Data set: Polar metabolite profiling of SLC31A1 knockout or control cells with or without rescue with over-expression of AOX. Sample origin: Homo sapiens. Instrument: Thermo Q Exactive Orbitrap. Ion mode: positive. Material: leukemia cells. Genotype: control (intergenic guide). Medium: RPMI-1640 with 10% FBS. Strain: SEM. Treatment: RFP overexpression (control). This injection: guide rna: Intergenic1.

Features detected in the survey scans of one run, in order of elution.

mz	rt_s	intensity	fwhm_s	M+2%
501.115	99	1.6e5	36	-
743.573	99	1.6e5	18	-
337.103	99	1.6e5	16	-
79.840	99	1.5e5	9	-
277.200	99	1.3e5	24	-
322.294	99	1.3e5	12	-
81.618	99	1.3e5	15	-
291.253	99	1.3e5	13	-
255.123	99	1.3e5	13	-
77.038	99	1.3e5	12	-
756.579	99	1.2e5	16	-
306.125	99	1.1e5	6	-
293.174	99	1.1e5	12	-
424.026	99	9.8e4	9	-
79.952	99	8.4e4	7	-
264.159	101	2.8e5	10	-
689.553	101	2.6e5	16	-
209.154	101	2.2e5	22	-
368.263	101	1.8e5	9	-
279.180	101	1.6e5	10	-
373.175	101	1.2e5	24	-
296.206	101	1.1e5	13	-
256.227	101	1.0e5	51	-
310.222	101	1.0e5	18	-
227.212	101	9.8e4	66	-
195.138	101	8.8e4	49	-
208.154	101	7.8e4	21	-
380.329	102	2.8e5	15	-
731.602	102	2.7e5	39	-
572.332	102	2.7e5	9	-
239.128	102	2.5e5	19	-
824.646	102	2.2e5	49	-
84.618	102	2.2e5	22	-
101.060	102	1.7e5	22	-
729.586	102	1.6e5	18	-
82.955	102	1.6e5	39	-
664.525	102	1.3e5	15	-
90.064	102	1.3e5	24	-
208.170	102	1.0e5	61	-
818.636	102	8.8e4	58	-
164.067	102	7.6e4	98	-
760.648	104	2.8e5	21	-
358.367	104	2.7e5	16	-
760.634	104	2.3e5	19	-
786.652	104	2.1e5	9	-
192.138	104	1.7e5	18	-
384.294	104	1.7e5	10	-
550.352	104	1.6e5	9	-
608.390	104	1.5e5	16	-
717.586	104	1.4e5	24	-
802.622	104	1.4e5	52	-
466.328	104	1.3e5	6	-
330.336	104	1.2e5	16	-
123.080	104	1.2e5	55	-
810.673	104	1.0e5	42	-
235.154	104	9.3e4	7	-
312.114	104	9.3e4	58	-
211.169	105	2.2e5	54	-
482.323	105	2.1e5	12	-
841.640	105	1.6e5	19	-
326.253	105	1.5e5	7	-
508.375	105	1.0e5	15	-
265.082	105	1.0e5	9	-
181.122	105	9.4e4	9	-
269.138	105	8.6e4	6	-
721.587	107	2.9e5	49	-
380.165	107	1.3e5	36	-
161.046	107	9.4e4	45	-
225.196	107	7.9e4	42	-
806.599	107	6.0e4	19	-
295.211	108	1.7e5	28	-
207.159	108	1.1e5	19	-
81.618	108	1.0e5	30	-
510.391	110	1.4e5	12	-
352.131	110	1.4e5	43	-
371.325	110	7.2e4	12	-
494.324	110	7.0e4	6	-
564.357	111	1.3e5	7	-
90.290	111	9.7e4	27	-
482.360	111	8.9e4	18	-
476.305	113	1.9e5	15	-
520.332	114	1.2e5	28	-
815.556	114	7.0e4	15	-
760.518	114	6.7e4	24	-
343.294	116	2.5e5	36	-
432.279	116	1.6e5	31	-
605.549	116	1.0e5	34	-
89.953	116	6.5e4	16	-
153.091	116	4.2e4	9	-
388.253	117	2.0e5	30	-
85.394	117	1.0e5	28	-
137.096	117	6.5e4	54	-
297.134	117	5.8e4	16	-
730.569	119	2.3e5	57	-
868.670	119	5.9e4	48	-
300.289	119	4.8e4	16	-
163.133	120	1.6e5	49	-
755.568	120	1.5e5	54	-
800.644	120	9.8e4	51	-
84.396	120	7.6e4	19	-
82.951	120	7.2e4	31	-
191.143	120	6.4e4	31	-
272.222	120	5.6e4	40	-
870.988	120	5.4e4	19	-
87.734	122	2.0e5	13	-
842.653	122	1.9e5	45	-
245.194	122	1.8e5	37	-
776.636	122	1.3e5	34	-
306.125	122	1.0e5	24	-
787.659	122	1.0e5	50	-
803.628	122	7.5e4	27	-
258.206	122	6.7e4	10	-
240.232	122	5.8e4	24	-
237.112	122	5.4e4	12	-
884.605	122	5.2e4	10	-
87.846	122	5.1e4	19	-
732.579	123	1.7e5	19	-
648.625	123	1.2e5	37	-
217.107	123	7.1e4	31	-
361.183	123	5.7e4	19	-
193.159	125	2.1e5	54	-
749.613	125	1.4e5	57	-
216.196	125	1.4e5	45	-
473.082	125	1.1e5	36	-
972.727	125	1.1e5	31	-
476.004	125	8.3e4	33	-
487.098	125	8.1e4	34	-
310.222	125	5.3e4	12	-
179.143	125	5.0e4	13	-
251.047	125	4.8e4	10	-
266.075	126	2.3e5	28	-
175.148	126	1.4e5	46	-
356.013	126	1.3e5	25	-
250.063	126	1.3e5	28	-
785.643	126	1.1e5	37	-
789.538	126	7.4e4	21	-
254.211	128	8.0e4	25	-
450.320	128	6.8e4	24	-
186.149	128	5.6e4	48	-
211.133	128	4.9e4	7	-
286.248	129	1.4e5	39	-
870.687	129	8.3e4	47	-
162.038	129	7.9e4	40	-
802.661	129	6.8e4	23	-
163.148	129	6.6e4	47	-
240.196	129	6.4e4	27	-
227.164	129	5.3e4	15	-
344.298	129	4.7e4	16	-
393.158	131	2.2e5	15	-
84.507	131	2.0e5	23	-
309.126	131	1.9e5	39	-
344.226	131	1.8e5	42	-
357.087	131	1.6e5	51	-
302.243	131	1.6e5	27	-
817.645	131	1.2e5	45	-
378.986	131	9.7e4	30	-
843.656	131	9.4e4	40	-
91.054	131	8.3e4	52	-
181.159	131	7.6e4	34	-
114.037	131	6.5e4	12	-
241.170	131	6.2e4	22	-
272.186	131	5.8e4	12	-
158.118	131	5.7e4	89	-
153.091	131	5.3e4	78	-
210.185	131	5.2e4	16	-
150.027	131	5.0e4	27	-
252.060	131	4.3e4	15	-
198.185	132	2.2e5	36	-
230.175	132	1.8e5	29	-
237.169	132	1.5e5	46	-
516.008	132	9.4e4	21	-
451.062	132	8.1e4	20	-
310.110	132	7.2e4	80	-
139.075	132	6.9e4	35	-
270.103	132	6.9e4	68	-
258.170	132	6.8e4	39	-
400.242	132	6.3e4	35	-
169.086	132	5.2e4	90	-
432.309	132	5.2e4	15	-
890.655	132	4.8e4	9	-
219.057	132	4.7e4	47	-
300.201	134	2.3e5	41	-
427.094	134	1.3e5	23	-
180.175	134	1.3e5	34	-
274.274	134	1.1e5	56	-
200.165	134	1.0e5	62	-
183.102	134	9.1e4	19	-
155.107	134	7.7e4	60	-
857.578	134	5.3e4	11	-
113.107	134	5.0e4	74	-
164.074	134	3.9e4	21	-
814.682	135	3.1e5	54	-
445.051	135	3.0e5	20	-
180.102	135	1.6e5	26	-
446.991	135	7.3e4	25	-
247.088	135	6.8e4	42	-
302.195	135	6.8e4	18	-
161.165	135	6.7e4	93	-
373.060	135	5.5e4	24	-
90.091	135	5.3e4	66	-
